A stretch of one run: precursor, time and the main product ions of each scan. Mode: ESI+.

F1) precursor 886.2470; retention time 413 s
mass/charge & rel. int. \\
207.0625 & 24 \\
339.0193 & 37 \\
372.0836 & 22 \\
414.1331 & 24 \\
453.1160 & 520 \\
454.1201 & 885 \\
455.1201 & 999 \\
455.1514 & 37 \\
456.1241 & 399 \\
456.2670 & 21 \\
643.1487 & 21 \\
662.1729 & 25 \\
809.1816 & 32 \\
810.1736 & 363 \\
811.1736 & 87 \\
811.1977 & 23 \\
812.1651 & 28 \\
834.6946 & 22 \\
868.2172 & 129 \\
869.2374 & 32 \\
886.2363 & 317 \\

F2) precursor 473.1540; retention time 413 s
mass/charge & rel. int. \\
149.0250 & 47 \\
189.0571 & 46 \\
207.0661 & 203 \\
229.0504 & 37 \\
249.1076 & 94 \\
249.1203 & 61 \\
250.1168 & 27 \\
265.1071 & 999 \\
266.1111 & 94 \\
415.1384 & 22 \\

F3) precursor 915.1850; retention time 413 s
mass/charge & rel. int. \\
207.0696 & 39 \\
265.1016 & 26 \\
265.1145 & 41 \\
368.9733 & 66 \\
413.1210 & 232 \\
413.1449 & 21 \\
414.1280 & 32 \\
427.0136 & 267 \\
443.0659 & 23 \\
484.0417 & 34 \\
484.0611 & 26 \\
485.0528 & 999 \\
485.1738 & 20 \\
486.0604 & 257 \\
487.0545 & 97 \\
781.0974 & 22 \\
838.1270 & 21 \\
839.1248 & 350 \\
840.1332 & 82 \\
896.1505 & 23 \\
897.1731 & 597 \\
898.1718 & 273 \\
899.1672 & 25 \\
915.1859 & 363 \\

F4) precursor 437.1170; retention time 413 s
mass/charge & rel. int. \\
121.0267 & 62 \\
121.0337 & 45 \\
149.0243 & 621 \\
150.0243 & 35 \\
155.0325 & 397 \\
156.0358 & 42 \\
173.0510 & 71 \\
189.0566 & 78 \\
191.0773 & 59 \\
207.0669 & 999 \\
208.0729 & 58 \\
213.0733 & 257 \\
213.0866 & 56 \\
214.0892 & 37 \\
231.0804 & 70 \\
231.0920 & 130 \\
238.2115 & 57 \\
265.1063 & 273 \\
265.1178 & 84 \\
266.1172 & 72 \\
271.1152 & 259 \\
272.1205 & 90 \\
276.0957 & 30 \\
304.2329 & 32 \\
324.9803 & 62 \\
379.0948 & 166 \\
380.1037 & 43 \\
419.2682 & 45 \\

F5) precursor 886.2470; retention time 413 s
mass/charge & rel. int. \\
453.1169 & 469 \\
453.1423 & 56 \\
454.1207 & 999 \\
455.0894 & 24 \\
455.1207 & 911 \\
456.0998 & 38 \\
456.1243 & 302 \\
456.1441 & 78 \\
457.1202 & 65 \\
749.8179 & 25 \\
752.1386 & 46 \\
809.1677 & 40 \\
810.1722 & 330 \\
811.1757 & 102 \\
833.1979 & 21 \\
868.2036 & 45 \\
868.2294 & 41 \\
869.2245 & 59 \\
886.2382 & 311 \\

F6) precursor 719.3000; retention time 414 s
mass/charge & rel. int. \\
289.1890 & 999 \\
290.1950 & 99 \\
453.1176 & 229 \\
661.2467 & 30 \\
661.2726 & 54 \\
662.2610 & 22 \\
662.2850 & 20 \\
719.3012 & 472 \\

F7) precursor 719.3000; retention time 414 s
mass/charge & rel. int. \\
289.1893 & 999 \\
290.1840 & 30 \\
290.2002 & 49 \\
453.1163 & 249 \\
454.1195 & 38 \\
661.2614 & 61 \\
662.2706 & 21 \\
719.3031 & 560 \\

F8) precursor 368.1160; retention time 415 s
mass/charge & rel. int. \\
100.1201 & 47 \\
140.1122 & 33 \\
149.0230 & 152 \\
150.9676 & 32 \\
151.0516 & 42 \\
166.0465 & 33 \\
181.0825 & 33 \\
188.9899 & 47 \\
204.9840 & 66 \\
207.0653 & 44 \\
207.0715 & 76 \\
225.0707 & 31 \\
226.1873 & 34 \\
227.0876 & 130 \\
227.1035 & 37 \\
234.0074 & 63 \\
245.1272 & 33 \\
253.0706 & 48 \\
265.1112 & 58 \\
271.0811 & 221 \\
281.1414 & 81 \\
309.0261 & 38 \\
327.1423 & 999 \\
328.1401 & 147 \\
328.1578 & 131 \\
332.0843 & 55 \\
350.1116 & 31 \\
351.1677 & 31 \\

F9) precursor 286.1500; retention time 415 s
mass/charge & rel. int. \\
114.1396 & 88 \\
117.0717 & 170 \\
131.0828 & 88 \\
131.0929 & 151 \\
132.9897 & 207 \\
133.0055 & 151 \\
134.1052 & 85 \\
147.1240 & 113 \\
158.9685 & 116 \\
159.1200 & 91 \\
160.9919 & 358 \\
172.1004 & 204 \\
175.1379 & 198 \\
181.0392 & 113 \\
181.1156 & 113 \\
191.1480 & 154 \\
199.0106 & 144 \\
199.1171 & 104 \\
200.1413 & 110 \\
204.9789 & 259 \\
204.9852 & 432 \\
240.2306 & 122 \\
240.2429 & 85 \\
241.2348 & 999 \\
241.2505 & 320 \\
251.2037 & 116 \\
258.1491 & 85 \\
269.2174 & 122 \\

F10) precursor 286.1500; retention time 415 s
mass/charge & rel. int. \\
80.0576 & 64 \\
117.0537 & 74 \\
119.0750 & 64 \\
119.0917 & 79 \\
123.0927 & 61 \\
145.1002 & 109 \\
147.1140 & 120 \\
149.0275 & 82 \\
157.0682 & 89 \\
160.9911 & 227 \\
166.0546 & 89 \\
166.1674 & 75 \\
175.1147 & 82 \\
181.0736 & 182 \\
183.1735 & 61 \\
184.1771 & 114 \\
188.9947 & 70 \\
195.1220 & 75 \\
198.2273 & 75 \\
202.1288 & 163 \\
203.1442 & 70 \\
204.9811 & 263 \\
204.9968 & 100 \\
241.2360 & 999 \\
242.2449 & 82 \\
262.7994 & 75 \\
263.0030 & 84 \\
268.2054 & 127 \\

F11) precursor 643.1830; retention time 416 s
mass/charge & rel. int. \\
114.1005 & 391 \\
120.0806 & 362 \\
149.0304 & 753 \\
149.1029 & 405 \\
265.1061 & 528 \\
265.1162 & 547 \\
358.1536 & 941 \\
375.2333 & 376 \\
395.1796 & 405 \\
413.1278 & 898 \\
427.0121 & 449 \\
427.1042 & 651 \\
428.1789 & 434 \\
429.0634 & 449 \\
438.2331 & 478 \\
465.2319 & 376 \\
465.9849 & 492 \\
469.0699 & 680 \\
469.0848 & 710 \\
470.0935 & 478 \\
477.0854 & 420 \\
487.7669 & 521 \\
504.1720 & 405 \\
539.0886 & 492 \\
546.6902 & 550 \\
611.3480 & 999 \\
625.3976 & 898 \\
634.7849 & 608 \\

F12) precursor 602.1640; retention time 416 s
mass/charge & rel. int. \\
149.0244 & 458 \\
158.1105 & 74 \\
207.0669 & 999 \\
208.0634 & 84 \\
225.0542 & 77 \\
243.0592 & 136 \\
247.0549 & 254 \\
265.1075 & 584 \\
266.0648 & 77 \\
275.0829 & 363 \\
289.1809 & 81 \\
289.1984 & 84 \\
299.0711 & 77 \\
299.1288 & 87 \\
353.0039 & 84 \\
355.0806 & 281 \\
383.2480 & 109 \\
387.1115 & 215 \\
411.0414 & 165 \\
412.0499 & 212 \\
413.1223 & 80 \\
469.0927 & 375 \\
470.0875 & 151 \\
507.2033 & 148 \\
509.1269 & 86 \\
509.1469 & 296 \\
510.1349 & 76 \\
584.4321 & 82 \\

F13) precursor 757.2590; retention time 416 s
mass/charge & rel. int. \\
229.0533 & 24 \\
327.1414 & 732 \\
328.1475 & 76 \\
453.1159 & 999 \\
454.1192 & 168 \\
757.2594 & 64 \\

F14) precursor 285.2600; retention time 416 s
mass/charge & rel. int. \\
69.0773 & 31 \\
95.0886 & 22 \\
97.1020 & 23 \\
103.1322 & 29 \\
109.1058 & 43 \\
123.1160 & 23 \\
165.1633 & 26 \\
183.1757 & 88 \\
184.1091 & 48 \\
184.1763 & 20 \\
240.2334 & 999 \\
241.2359 & 165 \\
256.2041 & 34 \\
269.1472 & 22 \\

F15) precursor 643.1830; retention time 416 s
mass/charge & rel. int. \\
81.0745 & 333 \\
96.0768 & 361 \\
112.1173 & 333 \\
152.0519 & 333 \\
155.0332 & 347 \\
171.1147 & 444 \\
244.0862 & 347 \\
265.0986 & 555 \\
265.1139 & 999 \\
304.0861 & 458 \\
355.0949 & 486 \\
361.1732 & 763 \\
388.1776 & 361 \\
392.2263 & 333 \\
413.1181 & 388 \\
465.2067 & 458 \\
469.0873 & 846 \\
476.2475 & 569 \\
481.2826 & 388 \\
505.1725 & 388 \\
527.1737 & 361 \\
556.2938 & 333 \\
559.2140 & 555 \\
564.7924 & 375 \\
582.2604 & 569 \\
585.1770 & 388 \\
600.2981 & 388 \\
626.2675 & 333 \\

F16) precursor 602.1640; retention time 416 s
mass/charge & rel. int. \\
107.0920 & 186 \\
133.0854 & 111 \\
149.0261 & 999 \\
150.0239 & 227 \\
157.0179 & 184 \\
207.0664 & 856 \\
254.1589 & 105 \\
265.1076 & 352 \\
275.0897 & 319 \\
275.0985 & 174 \\
350.0736 & 99 \\
355.0855 & 140 \\
359.0779 & 128 \\
359.0916 & 126 \\
365.6925 & 146 \\
373.1015 & 102 \\
378.1220 & 160 \\
411.0282 & 259 \\
411.0411 & 195 \\
424.6653 & 198 \\
450.1105 & 186 \\
452.0690 & 99 \\
469.0825 & 620 \\
509.1418 & 428 \\
511.1342 & 128 \\
521.1051 & 210 \\
534.2738 & 207 \\
597.1372 & 122 \\

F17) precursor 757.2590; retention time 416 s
mass/charge & rel. int. \\
265.1079 & 21 \\
327.1422 & 577 \\
327.1608 & 88 \\
328.1454 & 39 \\
328.1591 & 58 \\
453.1163 & 999 \\
454.1175 & 164 \\
454.1334 & 76 \\
582.6315 & 26 \\
694.1699 & 21 \\
748.3340 & 41 \\
757.2548 & 44 \\

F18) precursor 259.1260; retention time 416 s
mass/charge & rel. int. \\
61.0374 & 311 \\
81.0632 & 231 \\
81.0701 & 267 \\
100.1143 & 333 \\
105.0725 & 268 \\
117.0494 & 188 \\
117.0698 & 391 \\
118.9246 & 210 \\
124.9858 & 232 \\
129.0738 & 195 \\
134.0757 & 347 \\
141.1040 & 586 \\
143.1167 & 282 \\
147.0605 & 203 \\
162.0889 & 999 \\
163.1396 & 232 \\
173.0684 & 275 \\
174.1247 & 282 \\
201.1535 & 210 \\
215.1682 & 224 \\
217.1014 & 253 \\
218.1605 & 203 \\
223.1760 & 477 \\
224.2046 & 232 \\
230.1801 & 326 \\
241.1103 & 223 \\
244.1020 & 188 \\
244.1937 & 376 \\

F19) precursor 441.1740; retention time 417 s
mass/charge & rel. int. \\
89.0689 & 134 \\
112.1183 & 62 \\
119.0521 & 79 \\
121.0331 & 75 \\
149.0224 & 406 \\
149.0347 & 77 \\
159.1147 & 70 \\
185.0648 & 83 \\
207.0605 & 180 \\
207.0701 & 389 \\
227.9628 & 70 \\
229.0527 & 113 \\
239.1275 & 96 \\
247.1009 & 122 \\
250.1129 & 111 \\
252.0787 & 115 \\
319.1356 & 70 \\
320.2543 & 70 \\
327.1692 & 77 \\
337.0208 & 999 \\
339.0226 & 66 \\
342.2625 & 79 \\
369.2029 & 155 \\
370.1231 & 64 \\
377.0682 & 98 \\
378.0463 & 64 \\
395.0578 & 330 \\
396.0676 & 88 \\

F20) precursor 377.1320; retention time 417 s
mass/charge & rel. int. \\
69.0734 & 52 \\
81.0716 & 60 \\
99.0833 & 79 \\
100.1207 & 44 \\
107.0890 & 60 \\
109.1041 & 92 \\
121.0268 & 103 \\
121.1050 & 40 \\
124.0786 & 41 \\
135.0897 & 56 \\
149.0236 & 999 \\
149.0866 & 60 \\
150.0255 & 44 \\
160.9966 & 67 \\
167.0404 & 41 \\
175.9843 & 44 \\
185.0910 & 39 \\
192.0568 & 54 \\
199.0756 & 47 \\
204.9697 & 59 \\
224.1358 & 59 \\
230.1432 & 55 \\
233.1529 & 38 \\
233.1601 & 52 \\
276.2053 & 52 \\
280.2607 & 227 \\
280.2745 & 72 \\
319.1155 & 49 \\

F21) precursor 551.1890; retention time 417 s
mass/charge & rel. int. \\
133.0891 & 149 \\
149.0369 & 125 \\
160.0526 & 107 \\
177.1246 & 128 \\
207.0626 & 319 \\
207.0741 & 141 \\
213.1142 & 125 \\
229.0451 & 277 \\
229.0632 & 193 \\
323.1500 & 386 \\
323.1645 & 194 \\
328.1558 & 128 \\
352.9911 & 468 \\
353.9986 & 112 \\
394.0333 & 123 \\
403.1643 & 149 \\
411.0429 & 999 \\
412.0412 & 368 \\
413.1296 & 162 \\
435.1115 & 191 \\
435.1374 & 154 \\
468.4981 & 178 \\
469.0687 & 408 \\
469.0894 & 411 \\
473.2987 & 123 \\
523.3088 & 226 \\
533.3546 & 201 \\
543.3005 & 222 \\

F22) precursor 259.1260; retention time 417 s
mass/charge & rel. int. \\
81.0692 & 611 \\
82.0710 & 198 \\
96.0839 & 256 \\
98.0946 & 215 \\
98.1006 & 358 \\
100.1131 & 347 \\
105.0341 & 999 \\
105.0414 & 835 \\
130.0909 & 314 \\
134.0940 & 281 \\
139.9991 & 198 \\
141.1046 & 462 \\
143.1117 & 272 \\
144.1239 & 248 \\
149.1242 & 256 \\
158.0309 & 347 \\
158.1041 & 248 \\
161.1376 & 396 \\
162.0875 & 420 \\
162.0933 & 223 \\
177.0885 & 338 \\
199.1480 & 239 \\
216.1796 & 264 \\
218.1500 & 205 \\
218.1609 & 578 \\
219.0673 & 215 \\
223.1806 & 330 \\
242.1541 & 248 \\

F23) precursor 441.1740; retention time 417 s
mass/charge & rel. int. \\
115.0802 & 237 \\
121.0347 & 229 \\
140.1178 & 158 \\
149.0218 & 605 \\
149.0298 & 757 \\
152.1026 & 162 \\
156.1541 & 170 \\
158.1057 & 146 \\
205.9964 & 150 \\
207.0729 & 379 \\
211.0780 & 158 \\
229.0374 & 146 \\
229.0515 & 340 \\
259.2110 & 225 \\
293.0402 & 174 \\
322.2887 & 194 \\
337.0182 & 999 \\
359.2069 & 214 \\
360.2563 & 153 \\
365.1377 & 154 \\
367.2067 & 154 \\
370.2240 & 168 \\
377.0505 & 241 \\
395.1572 & 174 \\
401.2056 & 198 \\
401.2269 & 336 \\
406.1621 & 146 \\
441.1760 & 243 \\

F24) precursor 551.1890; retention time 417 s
mass/charge & rel. int. \\
149.0255 & 287 \\
201.0954 & 136 \\
229.0493 & 368 \\
229.0682 & 192 \\
241.1308 & 110 \\
257.2007 & 156 \\
261.1308 & 156 \\
265.1148 & 170 \\
321.1522 & 238 \\
323.1405 & 372 \\
323.1559 & 254 \\
324.1541 & 122 \\
327.1451 & 178 \\
332.0676 & 142 \\
352.9875 & 181 \\
353.0051 & 150 \\
411.0359 & 999 \\
412.0429 & 252 \\
436.1248 & 182 \\
446.2408 & 119 \\
450.1573 & 158 \\
469.0779 & 266 \\
469.1015 & 154 \\
493.1728 & 306 \\
515.2697 & 153 \\
523.7764 & 201 \\
523.8109 & 124 \\
534.3207 & 176 \\

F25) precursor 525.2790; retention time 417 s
mass/charge & rel. int. \\
148.9692 & 31 \\
151.1205 & 31 \\
176.9669 & 40 \\
201.0920 & 27 \\
207.0808 & 25 \\
215.0545 & 30 \\
229.0490 & 46 \\
251.0940 & 73 \\
265.1122 & 173 \\
267.1510 & 25 \\
297.0067 & 40 \\
301.0714 & 39 \\
325.9968 & 45 \\
341.9876 & 75 \\
342.0035 & 48 \\
368.9702 & 999 \\
368.9929 & 103 \\
369.9791 & 83 \\
400.0216 & 275 \\
400.0359 & 186 \\
401.0326 & 72 \\
409.0061 & 74 \\
409.2061 & 25 \\
411.0185 & 28 \\
427.0151 & 542 \\
427.2150 & 40 \\
428.0197 & 116 \\
470.1509 & 26 \\

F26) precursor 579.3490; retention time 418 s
mass/charge & rel. int. \\
114.0902 & 464 \\
137.0944 & 724 \\
149.0999 & 478 \\
207.0750 & 738 \\
229.0548 & 493 \\
249.1058 & 405 \\
254.0787 & 464 \\
265.1108 & 614 \\
323.1114 & 434 \\
355.1065 & 420 \\
364.0958 & 391 \\
373.1953 & 608 \\
394.2020 & 521 \\
396.2056 & 507 \\
407.1859 & 464 \\
409.1715 & 594 \\
436.2170 & 768 \\
445.2531 & 464 \\
469.2199 & 391 \\
479.1394 & 579 \\
498.0545 & 391 \\
498.2202 & 536 \\
505.9814 & 594 \\
520.1372 & 999 \\
521.3057 & 680 \\
541.3057 & 391 \\
551.7961 & 478 \\
562.3394 & 565 \\

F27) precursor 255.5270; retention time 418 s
mass/charge & rel. int. \\
55.0203 & 252 \\
67.0580 & 444 \\
72.0440 & 262 \\
114.0132 & 505 \\
117.0043 & 272 \\
119.0842 & 525 \\
144.0777 & 393 \\
167.9940 & 262 \\
170.0993 & 545 \\
171.0843 & 434 \\
186.1148 & 414 \\
196.1137 & 494 \\
199.1303 & 222 \\
199.1398 & 282 \\
206.1215 & 424 \\
211.1577 & 403 \\
212.1490 & 323 \\
213.1532 & 999 \\
214.0253 & 424 \\
214.1012 & 424 \\
214.1552 & 434 \\
214.1745 & 393 \\
226.1520 & 666 \\
227.1652 & 525 \\
228.1388 & 242 \\
238.1610 & 615 \\
240.1702 & 242 \\
247.0785 & 505 \\

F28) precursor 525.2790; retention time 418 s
mass/charge & rel. int. \\
149.0231 & 117 \\
207.0649 & 160 \\
215.0645 & 79 \\
217.0950 & 58 \\
229.0509 & 148 \\
300.1858 & 88 \\
341.9792 & 73 \\
341.9909 & 64 \\
342.9863 & 69 \\
367.9654 & 75 \\
367.9827 & 68 \\
368.9695 & 999 \\
369.9776 & 148 \\
400.0122 & 123 \\
400.0221 & 196 \\
400.0373 & 177 \\
401.0266 & 111 \\
405.1266 & 101 \\
408.9992 & 72 \\
427.0103 & 612 \\
428.0168 & 190 \\
428.0311 & 84 \\
429.0052 & 67 \\
435.2990 & 56 \\
462.1454 & 56 \\
462.1884 & 63 \\
507.3069 & 56 \\
525.2734 & 265 \\

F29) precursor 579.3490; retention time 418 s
mass/charge & rel. int. \\
110.0632 & 182 \\
113.1074 & 250 \\
123.0432 & 182 \\
139.0202 & 236 \\
176.0309 & 250 \\
208.0752 & 196 \\
251.0763 & 344 \\
265.1101 & 999 \\
293.1150 & 229 \\
305.1044 & 203 \\
308.2046 & 189 \\
316.8605 & 182 \\
355.1075 & 263 \\
361.2401 & 364 \\
380.1313 & 182 \\
396.2076 & 223 \\
417.1574 & 256 \\
432.2164 & 263 \\
448.1236 & 182 \\
448.2282 & 277 \\
450.1700 & 209 \\
470.0748 & 203 \\
480.1716 & 479 \\
503.2504 & 290 \\
536.2675 & 445 \\
536.3505 & 216 \\
538.0557 & 337 \\
562.3290 & 391 \\

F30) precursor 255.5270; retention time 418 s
mass/charge & rel. int. \\
55.0535 & 222 \\
71.0874 & 262 \\
77.0428 & 656 \\
97.0964 & 323 \\
98.0248 & 202 \\
100.0800 & 282 \\
105.0716 & 202 \\
107.0904 & 202 \\
117.0692 & 323 \\
128.0658 & 280 \\
132.8980 & 212 \\
134.0515 & 212 \\
143.0804 & 575 \\
149.1400 & 232 \\
157.0934 & 242 \\
158.0621 & 232 \\
161.0860 & 272 \\
171.0441 & 232 \\
198.1288 & 429 \\
198.1391 & 305 \\
208.1308 & 282 \\
212.1324 & 501 \\
212.1470 & 363 \\
213.1518 & 999 \\
225.1034 & 212 \\
228.1064 & 232 \\
240.1882 & 414 \\
241.1899 & 212 \\

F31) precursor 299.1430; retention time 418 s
mass/charge & rel. int. \\
128.0660 & 79 \\
129.0686 & 24 \\
135.0190 & 75 \\
144.0819 & 26 \\
172.0764 & 999 \\
204.9580 & 26 \\
217.0969 & 440 \\
241.1248 & 27 \\
254.1550 & 25 \\
273.1170 & 35 \\

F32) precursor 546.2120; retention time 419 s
mass/charge & rel. int. \\
149.0231 & 208 \\
171.0617 & 52 \\
189.0600 & 30 \\
207.0675 & 999 \\
208.0717 & 37 \\
208.0831 & 80 \\
221.1164 & 29 \\
251.0861 & 57 \\
265.1143 & 214 \\
266.1258 & 52 \\
290.1850 & 49 \\
296.1442 & 47 \\
297.1563 & 29 \\
299.0648 & 36 \\
323.1511 & 73 \\
325.0649 & 33 \\
351.1949 & 32 \\
413.2184 & 63 \\
442.1886 & 26 \\
455.7099 & 30 \\
473.2244 & 32 \\
485.2850 & 29 \\
487.7598 & 44 \\
496.2477 & 28 \\
501.2021 & 33 \\
506.0631 & 50 \\
528.2327 & 37 \\
529.3254 & 34 \\

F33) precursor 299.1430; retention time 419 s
mass/charge & rel. int. \\
94.9910 & 23 \\
127.0602 & 39 \\
129.0735 & 53 \\
135.0213 & 32 \\
166.0105 & 20 \\
172.0779 & 999 \\
200.0707 & 26 \\
217.0933 & 358 \\
217.1047 & 108 \\
218.1040 & 25 \\
254.1532 & 53 \\
282.1448 & 62 \\
282.1572 & 37 \\

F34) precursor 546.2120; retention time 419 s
mass/charge & rel. int. \\
88.0569 & 30 \\
149.0251 & 309 \\
149.0363 & 59 \\
207.0679 & 999 \\
208.0721 & 58 \\
229.1100 & 61 \\
251.0852 & 37 \\
251.1007 & 26 \\
255.1279 & 42 \\
265.1275 & 199 \\
266.1110 & 71 \\
277.0132 & 26 \\
280.2615 & 25 \\
296.1506 & 45 \\
322.1674 & 41 \\
323.1519 & 108 \\
323.1749 & 55 \\
378.2983 & 26 \\
399.7427 & 26 \\
414.1707 & 29 \\
427.1926 & 26 \\
427.7121 & 29 \\
454.9200 & 38 \\
461.8954 & 29 \\
501.2729 & 29 \\
515.2803 & 35 \\
524.2762 & 26 \\
528.1251 & 35 \\

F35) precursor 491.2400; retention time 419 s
mass/charge & rel. int. \\
131.0936 & 655 \\
149.0270 & 287 \\
180.1017 & 276 \\
189.0509 & 358 \\
207.0627 & 999 \\
215.0601 & 287 \\
220.1423 & 747 \\
229.0500 & 471 \\
232.1048 & 327 \\
248.1827 & 502 \\
251.0986 & 481 \\
255.0954 & 752 \\
259.1415 & 389 \\
265.1125 & 399 \\
266.1093 & 450 \\
266.1291 & 348 \\
278.1406 & 307 \\
285.1422 & 287 \\
369.1363 & 512 \\
379.3444 & 379 \\
399.1229 & 502 \\
400.2467 & 317 \\
418.0330 & 890 \\
419.2784 & 481 \\
422.2409 & 675 \\
429.2618 & 440 \\
447.7186 & 471 \\
474.3114 & 317 \\

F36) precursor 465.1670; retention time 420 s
mass/charge & rel. int. \\
105.0397 & 318 \\
112.1139 & 357 \\
115.0813 & 482 \\
138.0932 & 376 \\
142.0775 & 309 \\
143.0966 & 299 \\
149.0202 & 386 \\
149.0339 & 714 \\
167.1317 & 521 \\
189.0999 & 425 \\
203.1129 & 328 \\
205.0975 & 347 \\
207.0600 & 340 \\
207.0663 & 999 \\
215.1454 & 425 \\
265.1115 & 415 \\
281.1525 & 453 \\
293.1760 & 502 \\
377.2273 & 338 \\
377.2545 & 415 \\
386.2686 & 425 \\
392.2446 & 318 \\
407.1601 & 453 \\
407.2296 & 540 \\
407.7465 & 396 \\
420.2302 & 309 \\
437.1285 & 328 \\
448.2297 & 349 \\

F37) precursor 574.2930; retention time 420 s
mass/charge & rel. int. \\
99.0441 & 178 \\
127.0801 & 167 \\
133.0868 & 178 \\
147.1031 & 491 \\
163.1145 & 264 \\
207.0688 & 464 \\
216.0784 & 205 \\
225.1944 & 254 \\
228.0807 & 389 \\
245.1530 & 238 \\
250.1911 & 383 \\
271.1575 & 178 \\
273.1006 & 232 \\
299.1786 & 459 \\
332.0610 & 270 \\
347.1370 & 189 \\
359.1949 & 173 \\
388.1389 & 335 \\
397.2018 & 270 \\
403.1650 & 178 \\
411.1543 & 275 \\
441.1341 & 216 \\
451.9505 & 173 \\
453.2835 & 411 \\
456.1164 & 324 \\
535.2780 & 178 \\
545.2932 & 999 \\
565.8164 & 211 \\

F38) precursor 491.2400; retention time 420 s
mass/charge & rel. int. \\
137.0604 & 245 \\
139.0679 & 324 \\
149.0225 & 767 \\
152.1202 & 577 \\
193.0423 & 382 \\
193.0519 & 999 \\
200.0409 & 308 \\
214.0848 & 293 \\
215.0482 & 308 \\
250.1648 & 237 \\
251.0899 & 561 \\
251.0998 & 664 \\
265.1055 & 957 \\
266.0829 & 435 \\
300.1490 & 372 \\
320.1664 & 340 \\
363.2789 & 387 \\
367.8213 & 340 \\
368.9770 & 308 \\
374.0747 & 293 \\
375.1360 & 435 \\
377.1112 & 285 \\
393.2164 & 293 \\
399.1086 & 446 \\
411.2266 & 245 \\
450.2362 & 277 \\
457.1670 & 316 \\
473.2624 & 277 \\

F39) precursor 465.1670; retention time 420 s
mass/charge & rel. int. \\
105.0336 & 604 \\
149.0237 & 361 \\
168.1100 & 292 \\
205.1279 & 361 \\
207.0749 & 361 \\
207.0858 & 710 \\
213.1187 & 400 \\
229.0542 & 341 \\
265.1068 & 292 \\
265.1269 & 712 \\
265.1741 & 312 \\
266.2678 & 585 \\
276.1535 & 361 \\
302.2555 & 302 \\
310.1588 & 390 \\
316.1087 & 468 \\
365.1284 & 624 \\
373.0942 & 312 \\
379.1188 & 341 \\
384.2257 & 419 \\
393.2255 & 999 \\
404.4164 & 312 \\
407.1546 & 556 \\
408.1307 & 760 \\
411.0476 & 731 \\
424.0895 & 819 \\
424.1890 & 448 \\
445.8976 & 302 \\

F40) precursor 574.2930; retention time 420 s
mass/charge & rel. int. \\
59.0473 & 215 \\
97.0684 & 207 \\
121.1032 & 311 \\
133.0880 & 326 \\
149.0941 & 200 \\
172.0767 & 200 \\
189.0596 & 540 \\
229.0663 & 348 \\
233.1723 & 252 \\
244.1248 & 207 \\
257.1046 & 444 \\
265.1078 & 296 \\
266.1863 & 207 \\
299.1713 & 999 \\
299.1891 & 281 \\
308.1306 & 207 \\
324.2131 & 422 \\
369.1197 & 311 \\
384.1921 & 422 \\
392.6601 & 207 \\
432.2231 & 200 \\
487.3281 & 230 \\
517.7327 & 207 \\
525.7775 & 326 \\
545.2879 & 525 \\
555.6083 & 570 \\
556.3494 & 266 \\
565.3214 & 555 \\

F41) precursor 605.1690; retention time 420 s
mass/charge & rel. int. \\
149.0252 & 144 \\
157.0501 & 89 \\
189.0556 & 78 \\
207.0658 & 720 \\
208.0723 & 68 \\
215.0975 & 52 \\
247.0909 & 36 \\
265.1068 & 450 \\
266.1086 & 77 \\
335.1139 & 41 \\
355.0827 & 388 \\
356.0854 & 101 \\
381.1226 & 23 \\
413.1246 & 999 \\
414.1278 & 264 \\
497.1959 & 21 \\
521.1818 & 23 \\
587.1921 & 21 \\

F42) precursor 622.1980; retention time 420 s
mass/charge & rel. int. \\
149.0247 & 48 \\
149.0348 & 28 \\
157.0496 & 41 \\
207.0641 & 423 \\
207.0775 & 85 \\
208.0643 & 28 \\
247.1079 & 23 \\
265.1075 & 310 \\
266.1054 & 33 \\
266.1181 & 54 \\
355.0719 & 28 \\
355.0863 & 109 \\
381.1371 & 41 \\
395.7268 & 27 \\
413.1237 & 999 \\
414.1280 & 131 \\
541.1815 & 28 \\
569.1771 & 26 \\
587.1786 & 93 \\
588.1806 & 51 \\

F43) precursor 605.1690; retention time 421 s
mass/charge & rel. int. \\
149.0216 & 114 \\
149.0289 & 80 \\
157.0496 & 75 \\
157.0553 & 34 \\
189.0527 & 37 \\
207.0661 & 646 \\
208.0710 & 57 \\
215.0978 & 35 \\
247.0959 & 21 \\
265.1082 & 426 \\
266.1126 & 32 \\
297.0417 & 25 \\
355.0802 & 297 \\
363.1181 & 29 \\
395.1196 & 28 \\
413.1246 & 999 \\
414.1330 & 183 \\
441.2488 & 21 \\
587.1704 & 76 \\

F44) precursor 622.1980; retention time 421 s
mass/charge & rel. int. \\
149.0255 & 74 \\
157.0446 & 30 \\
189.0600 & 23 \\
207.0661 & 426 \\
208.0659 & 31 \\
265.1081 & 302 \\
266.1103 & 26 \\
341.1400 & 21 \\
355.0758 & 43 \\
355.0869 & 90 \\
355.1026 & 38 \\
371.1996 & 29 \\
381.1183 & 30 \\
413.1240 & 999 \\
413.2512 & 25 \\
414.1307 & 239 \\
471.1652 & 22 \\
541.1879 & 25 \\
542.1962 & 30 \\
587.1828 & 62 \\
588.1770 & 62 \\
604.2287 & 24 \\

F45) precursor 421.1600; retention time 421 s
mass/charge & rel. int. \\
83.0843 & 23 \\
97.1059 & 30 \\
100.1110 & 24 \\
101.0633 & 27 \\
107.0897 & 30 \\
121.0253 & 39 \\
139.0739 & 69 \\
139.0842 & 30 \\
149.0241 & 999 \\
151.0329 & 30 \\
169.0891 & 23 \\
170.0654 & 25 \\
184.0550 & 23 \\
189.0471 & 32 \\
189.0579 & 100 \\
197.1258 & 27 \\
207.0661 & 884 \\
207.0768 & 184 \\
208.0735 & 93 \\
209.0439 & 21 \\
215.1312 & 21 \\
265.1070 & 25 \\
335.1155 & 25 \\
376.2129 & 20 \\
376.2545 & 20 \\
403.2023 & 44 \\

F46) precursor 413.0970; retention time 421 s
mass/charge & rel. int. \\
79.0605 & 22 \\
97.1032 & 23 \\
104.0334 & 21 \\
149.0250 & 999 \\
150.0220 & 50 \\
150.0359 & 29 \\
189.0548 & 412 \\
190.0563 & 46 \\
190.0667 & 36 \\
191.1152 & 50 \\
207.0647 & 123 \\
207.0751 & 87 \\
243.1926 & 26 \\
272.0859 & 24 \\
297.0383 & 662 \\
298.0421 & 87 \\
310.2679 & 40 \\
310.2838 & 40 \\
314.1081 & 31 \\
337.0305 & 28 \\
345.1693 & 21 \\
355.0850 & 358 \\
356.0846 & 54 \\
356.1082 & 22 \\
373.2077 & 54 \\

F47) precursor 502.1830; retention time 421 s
mass/charge & rel. int. \\
105.0313 & 60 \\
123.0780 & 62 \\
207.0656 & 104 \\
220.1659 & 83 \\
260.1673 & 47 \\
265.0550 & 57 \\
265.0832 & 98 \\
265.1241 & 54 \\
269.8712 & 68 \\
301.8161 & 81 \\
317.0995 & 51 \\
321.1519 & 49 \\
331.1168 & 891 \\
332.1154 & 106 \\
332.1271 & 77 \\
337.2267 & 44 \\
342.2550 & 49 \\
355.2031 & 55 \\
379.1267 & 96 \\
383.1622 & 52 \\
403.1042 & 999 \\
403.7704 & 44 \\
405.2278 & 60 \\
444.1622 & 46 \\
459.1914 & 50 \\
461.1450 & 68 \\
468.1789 & 62 \\
484.2939 & 52 \\

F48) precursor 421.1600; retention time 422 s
mass/charge & rel. int. \\
67.0572 & 22 \\
83.0899 & 30 \\
121.0213 & 22 \\
121.0668 & 32 \\
139.0753 & 145 \\
149.0257 & 999 \\
157.0529 & 28 \\
158.0914 & 21 \\
174.1024 & 25 \\
189.0578 & 104 \\
197.1167 & 35 \\
199.1596 & 34 \\
207.0661 & 626 \\
208.0714 & 72 \\
248.1017 & 22 \\
265.1144 & 27 \\
278.0728 & 24 \\
282.1335 & 20 \\
303.2531 & 33 \\
304.1073 & 24 \\
321.2516 & 33 \\
362.2483 & 29 \\
375.1884 & 32 \\
403.3402 & 52 \\
404.3497 & 23 \\

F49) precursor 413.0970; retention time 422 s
mass/charge & rel. int. \\
92.0537 & 24 \\
105.0376 & 34 \\
121.0281 & 87 \\
131.0861 & 26 \\
145.0216 & 24 \\
149.0244 & 920 \\
150.0253 & 33 \\
189.0546 & 414 \\
189.0687 & 80 \\
190.0591 & 26 \\
201.0919 & 24 \\
207.0647 & 201 \\
226.1381 & 23 \\
239.0657 & 22 \\
245.1694 & 26 \\
265.1184 & 33 \\
281.0396 & 26 \\
297.0412 & 999 \\
298.0424 & 100 \\
298.0522 & 50 \\
313.6792 & 28 \\
337.1964 & 36 \\
346.7500 & 23 \\
355.0840 & 291 \\
356.0735 & 23 \\
372.2169 & 57 \\
373.0878 & 29 \\
373.2230 & 41 \\

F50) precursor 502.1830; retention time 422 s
mass/charge & rel. int. \\
114.0928 & 140 \\
129.0197 & 135 \\
149.0286 & 181 \\
203.1508 & 131 \\
204.0679 & 158 \\
207.0643 & 324 \\
230.0953 & 140 \\
265.1036 & 158 \\
282.2839 & 199 \\
331.1170 & 999 \\
331.1387 & 126 \\
332.1196 & 259 \\
335.1989 & 257 \\
336.1743 & 203 \\
342.0832 & 126 \\
375.1052 & 180 \\
379.1206 & 180 \\
381.1292 & 190 \\
386.1537 & 149 \\
396.2083 & 190 \\
403.1047 & 871 \\
421.0097 & 266 \\
421.0852 & 176 \\
449.1492 & 153 \\
449.2780 & 149 \\
461.1728 & 208 \\
462.1776 & 172 \\
478.3439 & 167 \\

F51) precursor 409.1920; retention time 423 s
mass/charge & rel. int. \\
85.0656 & 292 \\
100.1111 & 520 \\
100.1157 & 357 \\
123.1178 & 302 \\
149.0175 & 647 \\
149.0275 & 562 \\
156.0680 & 400 \\
171.0098 & 270 \\
198.0706 & 648 \\
210.1481 & 421 \\
211.0814 & 281 \\
233.0404 & 270 \\
234.1194 & 281 \\
252.1966 & 281 \\
267.0821 & 281 \\
293.1742 & 281 \\
308.1907 & 421 \\
309.0883 & 356 \\
321.1469 & 519 \\
322.1479 & 464 \\
341.2508 & 411 \\
365.3277 & 324 \\
368.1660 & 292 \\
368.1993 & 430 \\
368.2123 & 489 \\
369.2118 & 281 \\
377.2083 & 281 \\
409.1968 & 999 \\

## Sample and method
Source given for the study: cover crops
Preparation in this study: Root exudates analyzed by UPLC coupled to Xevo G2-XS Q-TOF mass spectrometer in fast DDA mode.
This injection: material: root exudate
Title: CoverCrop RootExudates LCMS/MS DDA
Tags: cover crops
